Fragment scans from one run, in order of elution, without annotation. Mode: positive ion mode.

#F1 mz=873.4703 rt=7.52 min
msms:
  468.351: 130
  467.348: 689
  450.342: 87
  449.338: 451
  351.337: 42
  337.330: 21
  336.326: 160
  335.088: 35
  325.103: 36
  270.279: 52
  216.107: 50
  215.103: 999
  198.076: 120
  197.092: 174
  180.066: 64
  168.066: 33
  123.081: 20
  100.076: 278

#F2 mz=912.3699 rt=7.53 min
msms:
  756.361: 34
  486.345: 198
  485.341: 999
  460.041: 33
  388.056: 62
  383.273: 96
  370.046: 122
  355.059: 30
  354.051: 30
  348.071: 225
  308.045: 35
  261.127: 96
  253.027: 21
  184.097: 23
  159.059: 103
  136.062: 285

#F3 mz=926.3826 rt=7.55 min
msms:
  770.377: 315
  460.042: 248
  442.031: 177
  418.031: 108
  411.073: 240
  398.041: 100
  388.057: 581
  371.049: 110
  370.046: 999
  355.059: 260
  354.051: 239
  314.020: 98
  311.070: 186
  308.046: 303
  304.035: 126
  288.041: 128
  270.030: 110
  253.027: 150

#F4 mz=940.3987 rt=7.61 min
msms:
  784.392: 284
  537.298: 117
  460.042: 217
  442.032: 141
  411.072: 197
  388.057: 556
  371.049: 99
  370.046: 999
  355.059: 242
  354.051: 261
  314.020: 137
  311.069: 176
  308.046: 274
  304.035: 195
  288.040: 106
  271.038: 98
  270.030: 106
  253.028: 146

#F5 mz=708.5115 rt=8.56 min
msms:
  664.457: 40
  663.455: 181
  608.395: 168
  607.392: 677
  552.333: 219
  551.329: 999
  496.270: 142
  495.266: 771
  439.203: 42
  123.080: 28
  113.060: 22

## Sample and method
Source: Herbiconiux sp. YR403
Acquired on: Q Exactive
Strain: Herbiconiux sp. YR403
Medium: R2A
Method: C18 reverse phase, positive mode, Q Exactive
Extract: methanol-water (1:1)
Material: culture supernatant
Study: Populus trees 153 microbial isolates
Repository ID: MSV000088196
